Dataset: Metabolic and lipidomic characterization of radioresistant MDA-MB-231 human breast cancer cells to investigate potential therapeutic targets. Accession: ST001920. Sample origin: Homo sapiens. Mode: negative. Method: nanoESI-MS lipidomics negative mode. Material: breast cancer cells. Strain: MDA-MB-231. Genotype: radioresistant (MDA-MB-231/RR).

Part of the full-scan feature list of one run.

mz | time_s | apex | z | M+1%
833.8 | 81 | 4.0e3 | - | -
1067.6 | 81 | 3.6e3 | - | -
509.5 | 81 | 3.3e3 | - | -
831.9 | 81 | 2.8e3 | - | -
590.0 | 81 | 5.3e3 | - | -
750.6 | 81 | 4.7e3 | - | -
640.0 | 81 | 4.1e3 | - | -
595.8 | 82 | 4.9e3 | - | -
783.9 | 82 | 3.6e3 | - | -
834.0 | 82 | 2.9e3 | - | -
553.3 | 82 | 2.8e3 | - | -
761.3 | 82 | 6.1e3 | - | -
1064.4 | 82 | 3.3e3 | - | -
1088.7 | 82 | 3.0e3 | - | -
596.4 | 82 | 5.9e3 | - | -
567.2 | 82 | 5.9e3 | - | -
509.2 | 82 | 5.4e3 | - | -
775.6 | 82 | 4.6e3 | - | -
883.6 | 82 | 3.7e3 | 1 | 74
614.4 | 82 | 3.1e3 | - | -
1064.8 | 82 | 2.9e3 | - | -
617.0 | 82 | 4.7e3 | - | -
1058.4 | 82 | 3.3e3 | - | -
599.1 | 82 | 3.1e3 | - | -
630.4 | 82 | 3.0e3 | - | -
1067.8 | 82 | 3.0e3 | 1 | 71
791.6 | 82 | 3.0e3 | - | -
832.0 | 82 | 2.7e3 | - | -
577.6 | 82 | 6.3e3 | - | -
834.6 | 82 | 4.1e3 | - | -
784.6 | 82 | 3.5e3 | - | -
762.5 | 82 | 3.1e3 | - | -
808.8 | 82 | 6.4e3 | - | -
836.5 | 82 | 4.6e3 | - | -
600.0 | 82 | 3.9e3 | - | -
1095.0 | 82 | 3.1e3 | - | -
623.8 | 82 | 2.8e3 | - | -
595.2 | 82 | 6.8e3 | - | -
511.0 | 82 | 4.2e3 | - | -
630.5 | 82 | 3.9e3 | - | -
832.6 | 82 | 3.6e3 | - | -
1059.7 | 82 | 3.4e3 | - | -
583.8 | 82 | 6.8e3 | - | -
1066.8 | 82 | 4.9e3 | - | -
758.2 | 82 | 4.5e3 | - | -
552.1 | 82 | 4.3e3 | - | -
550.1 | 82 | 4.3e3 | - | -
766.5 | 82 | 3.5e3 | - | -
834.8 | 82 | 3.3e3 | - | -
887.9 | 82 | 3.0e3 | - | -
612.1 | 83 | 6.1e3 | - | -
808.3 | 83 | 4.7e3 | - | -
750.5 | 83 | 4.5e3 | - | -
632.5 | 83 | 4.0e3 | - | -
831.5 | 83 | 3.4e3 | - | -
508.5 | 83 | 2.9e3 | - | -
760.8 | 83 | 6.4e3 | - | -
784.6 | 83 | 4.1e3 | - | -
1040.6 | 83 | 3.8e3 | - | -
626.2 | 83 | 3.2e3 | - | -
764.5 | 83 | 2.8e3 | 1 | 69
576.0 | 83 | 5.3e3 | - | -
587.6 | 83 | 4.8e3 | - | -
819.5 | 83 | 4.6e3 | - | -
719.6 | 83 | 4.5e3 | - | -
818.0 | 83 | 4.3e3 | - | -
540.1 | 83 | 4.0e3 | 1 | 37
569.2 | 83 | 3.6e3 | - | -
1038.6 | 83 | 2.8e3 | - | -
557.0 | 83 | 4.7e3 | - | -
588.4 | 83 | 4.0e3 | - | -
634.8 | 83 | 3.6e3 | - | -
748.3 | 83 | 3.3e3 | - | -
844.5 | 83 | 3.2e3 | - | -
1086.6 | 83 | 2.8e3 | - | -
1063.5 | 83 | 2.8e3 | - | -
612.9 | 83 | 5.7e3 | - | -
764.7 | 83 | 4.6e3 | - | -
784.2 | 83 | 4.5e3 | - | -
623.2 | 83 | 3.2e3 | - | -
616.7 | 83 | 2.9e3 | - | -
792.5 | 83 | 2.8e3 | - | -
595.4 | 83 | 5.5e3 | - | -
566.8 | 83 | 5.3e3 | - | -
776.6 | 83 | 3.8e3 | - | -
567.5 | 83 | 3.6e3 | - | -
600.4 | 83 | 3.5e3 | - | -
540.3 | 83 | 3.4e3 | 1 | 44
887.3 | 83 | 3.3e3 | - | -
888.6 | 83 | 4.6e3 | 1 | 58
1014.5 | 83 | 3.9e3 | - | -
626.2 | 83 | 3.5e3 | - | -
721.5 | 83 | 3.3e3 | - | -
744.6 | 83 | 3.0e3 | - | -
1085.6 | 83 | 3.0e3 | - | -
644.1 | 83 | 2.8e3 | - | -
608.6 | 83 | 6.8e3 | - | -
761.3 | 83 | 6.8e3 | - | -
807.1 | 83 | 6.1e3 | - | -
790.5 | 83 | 5.3e3 | - | -
